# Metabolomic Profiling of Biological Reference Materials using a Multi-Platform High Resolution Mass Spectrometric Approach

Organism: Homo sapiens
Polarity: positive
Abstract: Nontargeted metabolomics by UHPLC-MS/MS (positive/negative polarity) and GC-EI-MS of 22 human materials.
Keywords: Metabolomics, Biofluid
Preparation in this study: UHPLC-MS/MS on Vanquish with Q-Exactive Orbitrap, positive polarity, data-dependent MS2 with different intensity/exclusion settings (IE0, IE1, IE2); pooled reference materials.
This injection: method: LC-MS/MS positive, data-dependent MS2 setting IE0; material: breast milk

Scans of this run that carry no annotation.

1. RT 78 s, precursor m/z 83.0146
peak 58.9981 / 12, peak 59.9988 / 13, peak 60.0218 / 7, peak 69.0266 / 4, peak 71.0292 / 100, peak 72.0279 / 19, peak 77.0084 / 6, peak 80.0344 / 50, peak 80.0650 / 4, peak 81.0333 / 12

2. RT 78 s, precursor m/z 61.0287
peak 56.9651 / 50, peak 61.0287 / 100

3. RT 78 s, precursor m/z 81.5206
peak 56.9651 / 10, peak 58.9981 / 100, peak 60.9579 / 7, peak 72.0279 / 3, peak 77.0084 / 43, peak 79.0543 / 10

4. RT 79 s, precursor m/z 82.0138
peak 56.9651 / 3, peak 58.9981 / 59, peak 71.0292 / 100, peak 77.0084 / 28, peak 80.0344 / 53, peak 82.0137 / 9

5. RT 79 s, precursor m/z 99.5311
peak 56.9651 / 10, peak 57.9350 / 8, peak 58.9981 / 95, peak 77.0084 / 54, peak 78.9971 / 4, peak 82.0138 / 100, peak 95.0190 / 10, peak 97.0077 / 14

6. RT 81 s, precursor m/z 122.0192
peak 62.9293 / 6, peak 78.9971 / 3, peak 79.0543 / 1, peak 88.0230 / 1, peak 97.0076 / 18, peak 99.0032 / 5, peak 104.0085 / 1, peak 105.0336 / 2, peak 120.0237 / 1, peak 122.0192 / 100

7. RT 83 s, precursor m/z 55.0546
peak 51.7529 / 1, peak 53.0027 / 12, peak 53.0390 / 37, peak 55.0546 / 100

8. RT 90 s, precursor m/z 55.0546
peak 51.0233 / 3, peak 53.0026 / 15, peak 53.0390 / 36, peak 55.0546 / 100

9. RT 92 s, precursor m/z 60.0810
peak 60.0447 / 19, peak 60.0528 / 18, peak 60.0810 / 100

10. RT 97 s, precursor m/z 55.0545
peak 53.0026 / 17, peak 53.0390 / 35, peak 55.0546 / 100

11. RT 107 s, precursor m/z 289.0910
peak 61.0287 / 21, peak 69.0336 / 22, peak 85.0285 / 100, peak 91.0390 / 47, peak 97.0285 / 71, peak 99.0441 / 23, peak 117.0546 / 28, peak 127.0390 / 56, peak 145.0496 / 52, peak 289.0880 / 63

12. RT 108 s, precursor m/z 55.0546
peak 51.0234 / 1, peak 53.0026 / 16, peak 53.0390 / 36, peak 55.0546 / 100

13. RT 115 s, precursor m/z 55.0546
peak 53.0026 / 14, peak 53.0390 / 36, peak 55.0546 / 100

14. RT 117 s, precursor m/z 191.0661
peak 69.0336 / 88, peak 73.0285 / 15, peak 84.0444 / 45, peak 85.0284 / 26, peak 97.0284 / 38, peak 112.0390 / 15, peak 148.0605 / 100, peak 162.9892 / 14, peak 173.0572 / 19, peak 191.0694 / 68

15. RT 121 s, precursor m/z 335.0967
peak 69.0336 / 37, peak 81.0335 / 30, peak 85.0285 / 15, peak 97.0286 / 18, peak 99.0441 / 14, peak 109.0285 / 35, peak 127.0389 / 94, peak 129.0548 / 14, peak 173.0444 / 51, peak 335.0945 / 100

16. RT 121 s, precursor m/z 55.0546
peak 51.0233 / 1, peak 53.0026 / 15, peak 53.0390 / 35, peak 55.0546 / 100

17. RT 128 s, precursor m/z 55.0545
peak 51.0235 / 3, peak 53.0026 / 14, peak 53.0390 / 33, peak 55.0546 / 100

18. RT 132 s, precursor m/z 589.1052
peak 200.9844 / 15, peak 277.0005 / 100, peak 289.0006 / 80, peak 295.0112 / 18, peak 307.0111 / 20, peak 337.0207 / 22, peak 397.0436 / 24, peak 423.0580 / 75, peak 435.0567 / 16, peak 543.1017 / 25

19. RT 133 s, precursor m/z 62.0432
peak 62.0322 / 29, peak 62.0369 / 68, peak 62.0433 / 100

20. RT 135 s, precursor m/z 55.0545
peak 53.0026 / 14, peak 53.0390 / 37, peak 55.0546 / 100

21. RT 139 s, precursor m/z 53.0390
peak 53.0026 / 100, peak 53.0389 / 17

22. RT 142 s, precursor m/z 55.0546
peak 51.0233 / 1, peak 53.0026 / 13, peak 53.0390 / 32, peak 55.0546 / 100

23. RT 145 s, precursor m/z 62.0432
peak 62.0321 / 28, peak 62.0369 / 67, peak 62.0433 / 100

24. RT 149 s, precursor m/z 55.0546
peak 53.0026 / 16, peak 53.0390 / 38, peak 55.0546 / 100

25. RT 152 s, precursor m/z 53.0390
peak 53.0026 / 100, peak 53.0389 / 15

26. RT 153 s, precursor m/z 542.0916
peak 187.9763 / 13, peak 215.9708 / 34, peak 233.9820 / 100, peak 259.9971 / 18, peak 275.9924 / 54, peak 277.0001 / 35, peak 287.9930 / 13, peak 288.9998 / 12, peak 396.0338 / 15, peak 423.0575 / 13

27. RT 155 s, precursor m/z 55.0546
peak 51.0234 / 1, peak 53.0026 / 15, peak 53.0390 / 34, peak 55.0546 / 100

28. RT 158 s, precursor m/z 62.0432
peak 62.0320 / 37, peak 62.0369 / 56, peak 62.0433 / 100

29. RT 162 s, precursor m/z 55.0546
peak 52.8406 / 1, peak 53.0026 / 15, peak 53.0390 / 33, peak 55.0546 / 100

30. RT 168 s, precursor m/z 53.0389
peak 50.0155 / 2, peak 51.0233 / 8, peak 53.0389 / 100

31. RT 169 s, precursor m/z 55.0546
peak 51.0232 / 2, peak 53.0026 / 17, peak 53.0390 / 37, peak 55.0546 / 100

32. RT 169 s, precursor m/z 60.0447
peak 54.0284 / 1, peak 60.0447 / 100

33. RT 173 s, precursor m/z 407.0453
peak 145.0346 / 26, peak 185.0661 / 48, peak 195.0503 / 35, peak 213.0607 / 100, peak 215.0161 / 100, peak 239.0397 / 47, peak 257.0502 / 60, peak 283.0312 / 29, peak 301.0403 / 42, peak 389.0212 / 30

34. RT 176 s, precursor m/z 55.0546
peak 51.0233 / 1, peak 53.0026 / 14, peak 53.0139 / 2, peak 53.0390 / 39, peak 55.0546 / 100

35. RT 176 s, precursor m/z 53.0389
peak 50.0155 / 3, peak 51.0233 / 8, peak 53.0389 / 100

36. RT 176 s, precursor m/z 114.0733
peak 72.0808 / 7, peak 72.9371 / 100, peak 73.0468 / 8, peak 90.9477 / 64, peak 91.0573 / 31, peak 108.9583 / 18

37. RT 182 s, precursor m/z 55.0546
peak 51.0232 / 2, peak 53.0026 / 15, peak 53.0390 / 37, peak 55.0546 / 100

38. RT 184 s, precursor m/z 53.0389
peak 50.0155 / 3, peak 51.0233 / 7, peak 53.0390 / 100

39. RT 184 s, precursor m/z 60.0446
peak 54.0060 / 1, peak 60.0447 / 100

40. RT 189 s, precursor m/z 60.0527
peak 56.0075 / 1, peak 60.0528 / 100

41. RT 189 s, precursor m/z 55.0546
peak 51.0233 / 2, peak 53.0026 / 16, peak 53.0390 / 33, peak 55.0546 / 100

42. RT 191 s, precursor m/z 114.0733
peak 72.0809 / 5, peak 72.9372 / 100, peak 73.0468 / 7, peak 90.9477 / 63, peak 91.0574 / 25, peak 108.9583 / 16

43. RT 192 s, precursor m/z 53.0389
peak 50.0155 / 3, peak 51.0233 / 7, peak 53.0389 / 100

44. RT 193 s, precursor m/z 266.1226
peak 116.9662 / 6, peak 142.9823 / 9, peak 156.9975 / 41, peak 159.0140 / 6, peak 185.0292 / 6, peak 197.0289 / 19, peak 199.0442 / 48, peak 241.0910 / 100, peak 243.1067 / 58, peak 266.1243 / 11

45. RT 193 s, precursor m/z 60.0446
peak 54.0059 / 1, peak 60.0447 / 100

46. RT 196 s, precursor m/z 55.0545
peak 51.0233 / 2, peak 53.0025 / 15, peak 53.0139 / 2, peak 53.0389 / 34, peak 55.0545 / 100

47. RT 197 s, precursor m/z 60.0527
peak 59.9304 / 1, peak 60.0446 / 89, peak 60.0528 / 100, peak 60.0810 / 60

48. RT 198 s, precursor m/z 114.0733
peak 72.0808 / 7, peak 72.9371 / 100, peak 73.0468 / 7, peak 90.9477 / 64, peak 91.0573 / 31, peak 108.9583 / 17

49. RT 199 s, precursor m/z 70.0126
peak 53.0026 / 4, peak 54.0058 / 6, peak 56.9651 / 100, peak 58.5048 / 4, peak 67.5100 / 29

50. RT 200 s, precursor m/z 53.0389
peak 50.0155 / 3, peak 51.0233 / 8, peak 53.0389 / 100

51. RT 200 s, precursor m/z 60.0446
peak 54.0057 / 1, peak 60.0447 / 100

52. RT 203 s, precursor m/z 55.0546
peak 53.0026 / 16, peak 53.0390 / 34, peak 55.0546 / 100

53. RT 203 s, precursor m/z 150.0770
peak 90.9031 / 8, peak 99.0032 / 3, peak 105.9631 / 16, peak 108.9138 / 4, peak 122.0190 / 12, peak 131.9294 / 5, peak 132.0035 / 4, peak 132.1009 / 2, peak 150.0774 / 100

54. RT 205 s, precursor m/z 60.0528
peak 54.0059 / 1, peak 60.0528 / 100

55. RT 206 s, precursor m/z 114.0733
peak 72.0808 / 6, peak 72.9371 / 100, peak 73.0468 / 7, peak 90.9476 / 64, peak 91.0573 / 28, peak 108.9582 / 17

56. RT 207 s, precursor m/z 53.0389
peak 50.0154 / 2, peak 51.0233 / 7, peak 53.0389 / 100

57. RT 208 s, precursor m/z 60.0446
peak 54.0057 / 1, peak 60.0447 / 100

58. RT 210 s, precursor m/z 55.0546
peak 51.0233 / 2, peak 53.0026 / 15, peak 53.0389 / 36, peak 55.0546 / 100

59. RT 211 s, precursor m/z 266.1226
peak 92.0805 / 5, peak 142.9821 / 12, peak 156.9974 / 30, peak 159.0130 / 6, peak 185.0279 / 9, peak 197.0284 / 17, peak 199.0441 / 55, peak 241.0912 / 100, peak 243.1070 / 57, peak 266.1228 / 7

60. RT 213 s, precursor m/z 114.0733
peak 72.0808 / 6, peak 72.9371 / 100, peak 73.0468 / 7, peak 90.9477 / 63, peak 91.0573 / 31, peak 108.9582 / 16

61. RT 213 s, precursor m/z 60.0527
peak 59.9612 / 1, peak 60.0447 / 88, peak 60.0528 / 100, peak 60.0810 / 60

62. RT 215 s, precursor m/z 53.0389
peak 50.0154 / 3, peak 51.0233 / 7, peak 53.0389 / 100

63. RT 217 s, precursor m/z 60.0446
peak 54.0058 / 1, peak 60.0447 / 100

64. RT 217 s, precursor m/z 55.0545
peak 51.0234 / 2, peak 53.0026 / 14, peak 53.0390 / 36, peak 55.0546 / 100

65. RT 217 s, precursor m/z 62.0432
peak 56.8805 / 3, peak 58.6911 / 3, peak 59.5213 / 11, peak 59.7557 / 3, peak 62.0432 / 100

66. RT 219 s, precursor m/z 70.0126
peak 54.0059 / 4, peak 56.9651 / 100, peak 67.5101 / 27

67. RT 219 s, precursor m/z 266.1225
peak 98.9556 / 7, peak 116.9662 / 8, peak 142.9820 / 9, peak 156.9973 / 31, peak 185.0288 / 9, peak 197.0289 / 16, peak 199.0445 / 51, peak 241.0911 / 100, peak 243.1070 / 67, peak 266.1247 / 10

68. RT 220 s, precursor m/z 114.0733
peak 72.0808 / 7, peak 72.9372 / 100, peak 73.0468 / 8, peak 90.9477 / 63, peak 91.0574 / 31, peak 108.9583 / 17

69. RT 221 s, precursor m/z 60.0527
peak 59.9306 / 1, peak 60.0447 / 69, peak 60.0528 / 100, peak 60.0810 / 53

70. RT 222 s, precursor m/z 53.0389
peak 50.0155 / 3, peak 51.0233 / 7, peak 53.0389 / 100

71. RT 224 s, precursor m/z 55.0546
peak 51.0234 / 1, peak 53.0026 / 15, peak 53.0390 / 35, peak 55.0546 / 100

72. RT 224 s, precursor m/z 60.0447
peak 54.0060 / 1, peak 60.0447 / 100

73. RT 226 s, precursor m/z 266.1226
peak 142.9817 / 10, peak 156.9976 / 31, peak 159.0127 / 8, peak 185.0287 / 12, peak 197.0287 / 14, peak 199.0446 / 58, peak 201.0600 / 9, peak 241.0914 / 100, peak 243.1068 / 61, peak 266.1246 / 13

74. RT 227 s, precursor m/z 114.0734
peak 72.0808 / 6, peak 72.9372 / 100, peak 73.0469 / 7, peak 90.9477 / 65, peak 91.0574 / 28, peak 108.9583 / 18

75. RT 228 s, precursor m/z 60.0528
peak 54.0059 / 1, peak 60.0528 / 100

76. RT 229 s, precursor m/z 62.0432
peak 54.6524 / 3, peak 55.1540 / 3, peak 59.5214 / 5, peak 62.0433 / 100

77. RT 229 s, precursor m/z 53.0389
peak 50.0155 / 3, peak 51.0233 / 7, peak 53.0390 / 100

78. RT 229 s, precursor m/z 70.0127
peak 53.0026 / 3, peak 54.0059 / 4, peak 56.9651 / 100, peak 58.5050 / 5, peak 67.5100 / 21

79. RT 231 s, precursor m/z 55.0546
peak 51.0234 / 1, peak 53.0026 / 15, peak 53.0389 / 39, peak 55.0546 / 100

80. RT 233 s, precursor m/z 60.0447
peak 54.0059 / 2, peak 54.0852 / 1, peak 60.0447 / 100

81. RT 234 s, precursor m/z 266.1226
peak 116.9655 / 6, peak 142.9812 / 7, peak 156.9973 / 21, peak 159.0131 / 6, peak 185.0291 / 6, peak 197.0285 / 12, peak 199.0442 / 44, peak 241.0912 / 100, peak 243.1070 / 46, peak 266.1220 / 8

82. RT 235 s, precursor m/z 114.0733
peak 72.0808 / 6, peak 72.9371 / 100, peak 73.0468 / 6, peak 90.9477 / 65, peak 91.0573 / 31, peak 108.9582 / 17

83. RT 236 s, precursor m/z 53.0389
peak 50.0155 / 3, peak 51.0233 / 8, peak 53.0389 / 100

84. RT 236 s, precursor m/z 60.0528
peak 59.9306 / 2, peak 60.0447 / 71, peak 60.0528 / 100, peak 60.0811 / 64

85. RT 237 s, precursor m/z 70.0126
peak 53.0025 / 4, peak 54.0058 / 5, peak 56.9651 / 100, peak 58.5046 / 3, peak 67.5100 / 30

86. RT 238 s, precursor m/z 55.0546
peak 51.0234 / 2, peak 53.0026 / 14, peak 53.0389 / 36, peak 55.0546 / 100

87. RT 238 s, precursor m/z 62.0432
peak 51.5471 / 3, peak 62.0433 / 100

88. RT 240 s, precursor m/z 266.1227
peak 116.9659 / 6, peak 142.9819 / 13, peak 156.9974 / 39, peak 185.0291 / 13, peak 197.0287 / 19, peak 199.0446 / 57, peak 241.0913 / 100, peak 243.1066 / 66, peak 248.2427 / 6, peak 266.1239 / 10

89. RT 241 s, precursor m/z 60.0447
peak 54.0059 / 1, peak 60.0447 / 100

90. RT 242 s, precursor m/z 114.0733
peak 72.0808 / 7, peak 72.9371 / 100, peak 73.0469 / 7, peak 90.9477 / 63, peak 91.0573 / 30, peak 108.9583 / 16

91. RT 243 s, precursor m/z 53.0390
peak 50.0155 / 3, peak 51.0233 / 7, peak 53.0389 / 100

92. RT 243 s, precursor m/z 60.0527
peak 54.0057 / 1, peak 60.0528 / 100

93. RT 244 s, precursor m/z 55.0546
peak 51.0233 / 1, peak 53.0026 / 13, peak 53.0389 / 37, peak 55.0546 / 100

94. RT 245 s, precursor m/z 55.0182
peak 53.0026 / 50, peak 53.0390 / 100, peak 55.0182 / 22

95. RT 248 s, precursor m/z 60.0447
peak 54.0058 / 2, peak 60.0447 / 100

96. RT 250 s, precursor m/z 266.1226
peak 116.9665 / 5, peak 142.9822 / 11, peak 156.9976 / 37, peak 185.0285 / 9, peak 197.0289 / 15, peak 199.0445 / 46, peak 241.0912 / 100, peak 243.1068 / 52, peak 256.9563 / 5, peak 266.1236 / 14

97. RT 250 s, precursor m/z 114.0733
peak 72.0809 / 6, peak 72.9372 / 100, peak 73.0468 / 7, peak 90.9477 / 65, peak 91.0573 / 29, peak 108.9583 / 15

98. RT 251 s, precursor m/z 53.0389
peak 50.0155 / 3, peak 51.0233 / 7, peak 53.0390 / 100

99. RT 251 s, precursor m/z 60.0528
peak 54.0061 / 1, peak 54.9564 / 1, peak 60.0528 / 100

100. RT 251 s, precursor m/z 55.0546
peak 51.0233 / 1, peak 53.0025 / 15, peak 53.0390 / 31, peak 55.0546 / 100
